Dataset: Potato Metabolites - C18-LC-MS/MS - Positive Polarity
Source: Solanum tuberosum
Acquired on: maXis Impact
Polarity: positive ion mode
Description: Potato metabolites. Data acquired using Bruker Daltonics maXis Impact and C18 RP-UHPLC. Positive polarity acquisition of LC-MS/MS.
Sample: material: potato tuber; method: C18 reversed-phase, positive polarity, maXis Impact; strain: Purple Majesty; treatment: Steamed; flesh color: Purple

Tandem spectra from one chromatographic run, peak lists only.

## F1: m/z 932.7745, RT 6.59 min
87.0518[15], 110.0700[18], 130.0927[20], 171.1181[12], 172.0870[12], 187.0963[12], 189.0186[14], 229.0555[12], 243.1135[12], 284.0070[12], 288.1132[18], 315.1488[11], 317.0653[100], 318.0658[22], 319.0765[31], 366.2138[13], 409.2047[12], 479.1128[16], 660.3828[18], 670.0713[14], 673.8338[13], 735.9527[13], 771.2213[23], 772.2675[14], 817.1879[12], 849.2991[12], 851.2972[12], 925.4883[12]

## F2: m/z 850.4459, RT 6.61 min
59.0278[44], 80.9478[44], 84.0468[44], 86.1000[53], 118.0889[40], 120.0790[100], 121.0862[45], 136.0751[45], 149.1378[41], 165.1030[58], 166.1144[40], 167.0280[50], 185.1620[45], 213.0863[41], 229.1161[49], 244.0923[45], 269.1294[44], 276.1370[58], 302.9398[42], 425.2462[40], 483.7495[69], 518.2686[57], 522.2596[45], 561.3436[43], 641.3116[65], 709.4940[44], 815.8184[40], 826.1587[46]

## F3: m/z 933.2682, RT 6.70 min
116.0730[14], 120.0797[12], 136.0723[8], 163.0686[8], 166.0504[8], 187.0690[9], 201.1224[9], 263.1388[10], 286.1118[9], 293.0934[9], 317.0639[100], 318.0672[15], 319.0626[9], 481.2141[8], 532.7775[9], 537.6259[12], 592.3725[10], 622.0125[8], 683.3693[9], 691.8418[8], 720.8946[8], 722.9033[8], 765.7318[11], 771.2212[11], 772.2096[8], 853.9758[10], 883.8724[9], 933.2625[13]

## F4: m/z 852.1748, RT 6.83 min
106.0242[70], 126.0916[70], 127.0491[64], 130.0859[71], 138.0673[80], 176.0693[63], 185.0863[58], 195.0693[58], 201.1196[62], 213.1603[100], 218.1504[67], 227.0976[59], 230.0767[74], 238.1508[59], 242.1812[70], 246.1830[75], 293.1195[63], 361.1517[58], 421.1806[74], 450.7567[64], 470.8891[62], 642.7069[59], 660.2766[71], 776.0720[72], 820.7498[62], 829.7576[62], 843.6588[97], 844.7679[59]

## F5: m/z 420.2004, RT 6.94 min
81.0372[12], 93.0709[13], 102.9471[8], 105.0743[8], 119.0481[100], 120.0530[16], 129.1125[14], 130.0700[10], 137.0564[20], 138.0574[8], 147.0531[8], 149.0237[10], 164.0884[7], 167.0768[11], 183.0926[9], 203.0331[10], 213.0181[8], 225.0676[8], 229.0855[14], 270.0783[9], 272.9812[8], 283.1214[9], 293.1603[8], 299.0555[8], 304.2147[8], 310.1774[8], 341.2004[9], 356.2261[8]

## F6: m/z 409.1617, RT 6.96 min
110.0730[8], 148.0810[7], 157.1065[10], 169.0513[9], 172.9566[8], 178.0376[7], 189.0076[8], 189.0431[7], 192.0788[7], 194.0127[9], 199.0411[9], 200.9053[7], 201.0039[7], 201.1308[8], 203.1039[8], 220.0369[7], 222.1212[8], 227.0347[9], 250.9605[8], 258.9353[8], 274.9262[7], 285.0467[10], 288.9169[9], 299.8779[11], 310.9553[11], 323.9562[8], 379.6718[8], 409.1588[100]

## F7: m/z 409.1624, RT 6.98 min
84.0467[17], 122.0651[9], 125.0977[11], 130.0314[7], 130.9991[9], 156.9843[13], 167.0767[8], 171.0035[12], 179.1137[7], 202.1132[8], 213.0470[8], 213.9709[8], 220.0215[8], 241.0282[12], 244.0287[7], 247.0197[9], 247.9612[10], 249.0112[11], 252.1745[9], 259.1720[8], 262.9049[9], 273.0961[7], 295.2064[9], 317.0045[9], 325.2099[8], 359.2307[8], 405.7366[12], 409.1614[100]

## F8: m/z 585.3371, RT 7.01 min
84.0837[16], 98.0045[14], 119.0545[12], 120.0834[9], 123.1182[20], 140.1285[8], 159.0650[24], 176.0970[9], 216.1223[100], 217.1254[9], 228.1444[8], 228.1685[8], 229.8595[9], 232.1139[8], 286.9464[9], 311.1840[9], 323.1514[9], 324.2113[12], 368.1834[10], 371.2161[17], 413.9908[8], 425.1765[8], 428.1926[10], 508.3227[10], 538.3417[8], 558.0117[25], 571.9835[9], 585.3311[13]

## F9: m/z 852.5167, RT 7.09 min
86.1026[13], 101.0714[13], 116.0705[15], 117.0798[14], 130.0654[12], 131.0492[12], 136.0753[19], 143.1123[11], 151.0598[10], 159.0790[11], 169.0435[13], 187.1458[13], 188.1460[12], 198.1248[12], 219.1323[11], 223.1090[10], 257.1976[12], 285.1607[9], 300.1740[10], 363.2025[12], 421.1886[12], 562.0315[12], 594.0188[10], 666.9297[10], 731.3045[9], 821.6953[10], 823.5944[10], 852.5051[100]

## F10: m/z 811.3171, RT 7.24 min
409.1620[11], 425.1369[100], 426.1374[26], 427.1350[13]

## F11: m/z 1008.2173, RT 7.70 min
157.1015[4], 168.0678[5], 253.1355[5], 409.1723[14], 410.1746[5], 486.5808[5], 511.0027[4], 622.0289[100], 623.0278[24], 624.0331[4], 635.2532[5], 640.5161[4], 766.8821[5]

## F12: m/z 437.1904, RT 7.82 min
119.0762[10], 127.0020[10], 129.1035[8], 133.0622[11], 165.9914[15], 174.0881[11], 177.0758[9], 184.0382[12], 189.0170[12], 202.0652[11], 203.0132[9], 238.0249[10], 247.9675[10], 267.8152[8], 272.1408[9], 273.0698[10], 287.9477[12], 303.1341[12], 333.1535[11], 343.1939[13], 356.2485[9], 359.2534[9], 379.2921[9], 391.9856[9], 398.8415[8], 404.0323[10], 427.1797[10], 437.1944[100]

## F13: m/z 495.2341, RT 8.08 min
101.0694[10], 102.0533[6], 107.0154[9], 110.0709[6], 112.9948[7], 120.0776[7], 121.0589[6], 130.0632[7], 156.9594[10], 158.1274[6], 169.0823[7], 184.0739[15], 186.0831[6], 219.0646[9], 227.0256[6], 239.9737[7], 256.0287[6], 269.0793[6], 282.9323[6], 289.1027[7], 311.2603[6], 353.2338[7], 375.1776[6], 377.1768[6], 409.1609[14], 443.8222[7], 480.7778[10], 495.2362[100]

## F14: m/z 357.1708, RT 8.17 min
91.0563[9], 93.0704[12], 102.0573[16], 110.1063[11], 119.0496[100], 120.0512[11], 121.0457[8], 121.0983[5], 131.9818[5], 136.9946[7], 137.0621[6], 143.0838[6], 145.0311[10], 156.0888[8], 161.0840[9], 163.0371[7], 164.9248[8], 179.0818[6], 181.0482[7], 183.0953[5], 187.1424[7], 195.1331[5], 219.0322[5], 230.1400[9], 250.9793[8], 267.2038[8], 338.3321[5], 340.3609[7]

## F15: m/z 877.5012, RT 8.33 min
86.0989[6], 129.1012[5], 177.0652[3], 264.9626[3], 332.0910[4], 334.9087[4], 382.9953[3], 438.9097[3], 489.0882[3], 511.2857[3], 519.0933[3], 543.3234[3], 552.6995[3], 580.3165[3], 583.0067[3], 628.2412[4], 634.2609[3], 649.1141[3], 759.0554[3], 762.8619[3], 776.9414[4], 808.3444[4], 821.4502[4], 855.4112[4], 860.8747[4], 868.2587[3], 869.3430[3], 877.5027[100]

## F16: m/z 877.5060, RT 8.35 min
104.1056[9], 152.0414[7], 209.0178[8], 230.1160[7], 255.0816[7], 276.1012[6], 300.9911[6], 357.8793[7], 379.1502[8], 380.1950[8], 402.2001[7], 437.0748[7], 468.4545[7], 542.3311[7], 565.5301[8], 600.1945[7], 603.0670[8], 610.1483[7], 610.9982[6], 626.1053[7], 632.1799[7], 664.6726[7], 666.7093[8], 684.2949[7], 696.8507[7], 783.0225[8], 845.0743[10], 877.5031[100]

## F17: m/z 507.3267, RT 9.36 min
84.0813[7], 109.1050[5], 124.0856[4], 129.0966[3], 142.0604[4], 144.0367[4], 183.0952[3], 187.0661[3], 199.0970[3], 200.1027[4], 207.0502[5], 215.0892[3], 219.0792[3], 225.9124[3], 232.0882[4], 243.1109[3], 262.8804[3], 267.0867[4], 301.1169[4], 314.9297[4], 350.0346[4], 355.1646[5], 377.9262[3], 381.1857[4], 382.1978[4], 421.2083[4], 422.2315[4], 507.3289[100]

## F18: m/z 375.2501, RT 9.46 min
128.9589[5], 130.9968[4], 162.0418[4], 164.9299[4], 170.9931[6], 195.0137[4], 202.8658[5], 203.0500[4], 230.0887[4], 237.0075[8], 238.9306[4], 248.1010[5], 249.1099[10], 259.0536[5], 273.1355[5], 283.0928[5], 300.0086[6], 305.9128[5], 308.2996[4], 331.2255[5], 375.2498[100]

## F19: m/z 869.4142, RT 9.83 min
97.0385[12], 110.1042[12], 127.0804[16], 133.0452[12], 144.0654[23], 150.1350[12], 162.0761[34], 163.0584[14], 184.0786[19], 198.2284[13], 204.0906[15], 211.0608[14], 258.0977[11], 261.0339[27], 262.2435[15], 298.2673[16], 324.1306[47], 374.1247[11], 381.0755[13], 422.9164[12], 425.8534[11], 486.1899[17], 500.1743[12], 552.4963[100], 553.4986[27], 598.1540[27], 645.1942[12], 760.1790[15]

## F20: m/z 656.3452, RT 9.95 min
84.0449[17], 85.0266[13], 109.0272[13], 109.0676[12], 111.1205[18], 111.8595[12], 114.0573[13], 115.0874[15], 125.1333[11], 162.0773[61], 176.0638[12], 245.2256[13], 261.0361[100], 262.2476[13], 268.2611[23], 280.2609[21], 298.2772[24], 321.2455[13], 339.1283[14], 365.2743[11], 387.0958[11], 469.1171[11], 552.4976[80], 553.5015[33], 581.2446[11], 598.1429[22], 635.3012[14], 647.4231[13]

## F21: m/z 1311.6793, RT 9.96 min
144.0629[6], 162.0778[16], 164.0195[5], 261.0374[33], 262.0370[7], 263.0435[5], 280.2662[14], 298.2698[8], 306.1297[14], 338.1076[6], 437.0638[8], 525.1175[6], 551.8863[5], 552.4996[100], 553.5008[46], 553.6112[6], 554.5069[12], 598.1362[13], 599.1286[9], 731.6646[6], 760.1920[23], 761.1810[8], 812.5198[6], 868.6277[6], 1149.6354[12], 1150.6321[10], 1151.6307[16], 1311.6755[13]

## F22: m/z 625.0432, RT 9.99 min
475.9955[4], 477.9873[7], 540.0034[15], 541.0062[4], 558.0195[8], 622.0289[100], 623.0316[40]

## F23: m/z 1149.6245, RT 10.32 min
162.0761[13], 261.0365[14], 280.2633[6], 298.2747[4], 552.4983[100], 553.5009[43], 554.5024[6], 598.1371[17], 1149.6271[16]

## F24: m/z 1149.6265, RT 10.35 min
162.0753[18], 261.0377[20], 280.2626[5], 534.4896[4], 552.4987[100], 553.4997[38], 554.5035[10], 598.1373[14], 599.1358[6], 1149.6257[14]

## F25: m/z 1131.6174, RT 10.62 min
98.9852[8], 162.0737[26], 163.0729[10], 184.8968[8], 185.0374[6], 245.2217[5], 250.0036[7], 261.0370[37], 262.2512[39], 263.2575[7], 296.2593[10], 498.4603[6], 516.4770[44], 517.4825[19], 518.1843[6], 518.4806[7], 534.4853[100], 535.4867[26], 536.4958[10], 537.5078[6], 598.1422[25], 599.1412[10], 600.1450[9], 776.5051[8], 777.4907[8], 952.5366[17], 953.5424[7], 1131.6191[29]

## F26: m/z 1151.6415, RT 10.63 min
162.0734[13], 163.0648[4], 235.0401[4], 261.0367[21], 262.0430[5], 282.2682[4], 283.2800[6], 300.2893[4], 315.2896[4], 459.0475[5], 536.5042[5], 537.4946[5], 554.5134[100], 555.5209[27], 555.6111[4], 556.5196[14], 598.1427[15], 620.1138[11], 814.5482[4], 1151.6375[24]

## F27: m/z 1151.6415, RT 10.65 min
162.0770[15], 261.0356[17], 280.2761[5], 300.2913[7], 552.4905[5], 553.5042[5], 554.5129[100], 555.5156[35], 556.5204[6], 598.1372[8], 599.1306[4], 620.1347[7], 1151.6398[13]

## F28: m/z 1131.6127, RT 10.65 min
161.1344[9], 162.0733[27], 245.2260[10], 251.0138[8], 261.0344[23], 262.2515[18], 263.0435[8], 263.2570[11], 303.1021[10], 350.2992[8], 369.7759[7], 437.0684[8], 516.4771[46], 517.4792[35], 518.4782[8], 534.4886[100], 535.4872[43], 536.5001[10], 579.0427[9], 580.1533[8], 598.1382[26], 599.1553[8], 676.7781[11], 776.5175[10], 952.5284[9], 952.6124[9], 953.5323[12], 1131.6179[33]

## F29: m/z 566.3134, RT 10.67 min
93.0761[7], 94.0628[7], 98.0557[7], 98.9853[6], 108.0834[6], 109.0259[7], 110.0958[6], 111.1205[6], 119.0818[6], 126.0540[10], 144.0628[7], 161.1293[6], 162.0762[24], 162.1076[9], 245.1948[5], 245.2250[11], 261.0373[15], 262.2507[100], 263.2536[23], 272.2653[5], 282.2828[6], 296.2590[8], 310.3090[7], 350.3045[8], 516.4745[37], 517.4795[12], 534.4911[5], 535.4867[6]

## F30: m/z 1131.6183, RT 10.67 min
162.0755[27], 245.2300[7], 261.0376[38], 262.2518[22], 263.2553[6], 272.2574[5], 516.4784[39], 517.4801[19], 534.4875[100], 535.4911[34], 536.4939[11], 598.1378[28], 776.5014[7], 952.5380[11], 953.5339[7], 1131.6132[30]

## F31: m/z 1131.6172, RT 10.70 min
162.0767[36], 245.2259[4], 261.0375[28], 262.2517[38], 263.2555[6], 296.2568[6], 516.4759[57], 517.4799[23], 534.4872[100], 535.4904[45], 536.4914[8], 598.1371[31], 599.1432[8], 776.5068[7], 777.5129[4], 952.5414[11], 953.5451[8], 1131.6205[27]

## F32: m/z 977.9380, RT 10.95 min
581.2386[17], 582.2461[5], 637.3048[27], 638.3022[10], 639.3168[4], 659.2876[100], 660.2888[51], 661.2930[10]

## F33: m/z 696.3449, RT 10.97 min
111.1142[5], 115.0886[12], 116.0671[8], 123.9616[5], 141.0621[5], 147.1122[4], 266.2523[6], 285.0331[5], 338.0307[5], 393.0826[13], 394.0786[6], 397.3392[5], 397.3735[5], 415.3612[4], 432.8075[4], 460.9276[5], 525.1852[25], 526.1702[6], 581.2437[44], 582.2509[8], 583.2994[7], 597.4918[5], 637.3027[16], 638.3094[17], 639.2980[4], 656.1237[5], 659.2867[100], 677.2867[5]

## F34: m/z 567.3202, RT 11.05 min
93.0704[8], 107.0873[8], 109.0312[8], 109.1029[6], 126.0528[12], 127.0355[6], 144.0616[9], 146.0241[7], 162.0768[29], 163.0533[7], 198.2311[7], 221.2388[6], 245.2354[6], 262.2498[12], 264.2685[100], 265.2704[40], 266.2832[9], 272.2565[6], 278.2443[6], 282.2791[12], 310.3015[8], 321.1599[8], 500.4785[6], 516.4961[6], 518.4883[27], 519.5074[14], 536.4928[8], 537.5042[6]

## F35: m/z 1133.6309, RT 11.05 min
162.0761[22], 163.0609[6], 163.0870[4], 261.0370[30], 264.2661[20], 265.2711[5], 292.2735[5], 296.2536[9], 338.1164[6], 518.4944[47], 519.4939[20], 520.4968[6], 536.5032[100], 537.5004[37], 538.5041[12], 598.1371[38], 599.1394[5], 778.5369[11], 954.5480[9], 955.5773[6], 1115.6235[5], 1133.6316[24]

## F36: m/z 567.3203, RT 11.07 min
49.9121[8], 85.0266[8], 95.0858[10], 98.0675[7], 109.0240[6], 115.0370[5], 126.0511[11], 162.0754[16], 165.0704[9], 184.8861[5], 247.2341[5], 261.0362[9], 262.0642[7], 264.2680[100], 265.2724[37], 266.2745[8], 266.9406[8], 282.2793[6], 299.2170[7], 310.3017[6], 344.2408[6], 394.7698[6], 401.0643[7], 451.9604[5], 463.2957[6], 501.4883[7], 518.4930[32], 519.4971[8]

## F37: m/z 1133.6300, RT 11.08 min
99.0427[8], 144.0630[7], 162.0750[33], 163.0778[10], 164.0768[8], 261.0364[52], 262.0397[7], 264.2706[36], 265.2758[6], 338.1082[7], 437.0756[16], 518.4916[55], 519.4945[49], 520.4910[6], 534.4857[7], 536.5028[100], 537.5068[29], 538.5071[14], 540.4878[7], 550.4954[6], 598.1398[39], 599.1378[8], 600.1646[10], 778.5196[12], 779.5311[8], 954.5565[12], 955.5582[20], 1133.6431[24]

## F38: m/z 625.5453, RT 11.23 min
115.0874[5], 331.9531[5], 369.3059[5], 393.9726[8], 455.9861[4], 475.9955[7], 477.9902[9], 478.9865[7], 540.0049[21], 541.0071[12], 558.0177[6], 559.0125[5], 622.0273[100], 623.0322[80], 624.0359[17]

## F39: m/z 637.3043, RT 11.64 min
91.0557[3], 117.0711[3], 119.0826[2], 147.1145[3], 159.0878[5], 181.0213[2], 187.1449[2], 203.1008[2], 213.0661[3], 215.1388[2], 217.1469[2], 239.0454[2], 241.1978[2], 271.2066[4], 282.2903[2], 295.1121[3], 313.1131[4], 351.1770[3], 371.1727[3], 449.1491[21], 449.2798[2], 450.1465[6], 451.1358[2], 462.9017[2], 581.2388[13], 582.2365[5], 583.2510[2], 637.3038[100]

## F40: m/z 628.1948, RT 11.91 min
116.0785[9], 149.0442[12], 208.0344[10], 223.0634[51], 224.0610[15], 225.0407[26], 266.9961[29], 268.9842[15], 281.0522[32], 282.0471[16], 285.0097[37], 286.0130[14], 287.0133[9], 297.0788[10], 299.0611[40], 300.0593[11], 301.0558[14], 341.0145[19], 342.0173[10], 355.0696[100], 356.0674[46], 357.0661[15], 359.0242[30], 360.0278[11], 371.1027[14], 372.1031[12], 429.0886[17], 445.1229[10]

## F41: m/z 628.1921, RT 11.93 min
149.0438[9], 207.0321[17], 223.0651[50], 224.0644[19], 225.0439[31], 266.9986[22], 267.9968[12], 281.0497[29], 285.0107[44], 286.0065[9], 287.0051[12], 297.0822[9], 299.0612[47], 300.0605[17], 301.0645[12], 303.0179[12], 324.9921[10], 341.0147[9], 355.0695[100], 356.0701[39], 357.0656[30], 359.0261[30], 360.0281[9], 361.0263[9], 371.0997[17], 372.0995[9], 373.0898[16], 429.0879[10]

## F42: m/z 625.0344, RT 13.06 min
393.9695[6], 413.9726[4], 475.9910[6], 477.9869[7], 540.0064[20], 541.0097[6], 558.0151[7], 622.0289[100], 623.0297[43]

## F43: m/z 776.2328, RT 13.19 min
149.0458[12], 223.0611[39], 224.0641[18], 225.0437[29], 226.0407[13], 267.0001[19], 281.0491[21], 282.0467[18], 285.0089[20], 297.0759[30], 298.0807[13], 299.0594[45], 300.0601[25], 301.0561[13], 341.0173[22], 342.0127[12], 355.0681[100], 356.0720[27], 359.0252[41], 360.0244[13], 361.0267[17], 371.1010[49], 372.1006[13], 373.0848[14], 429.0900[24], 430.0843[18], 431.0899[15], 432.0793[20]
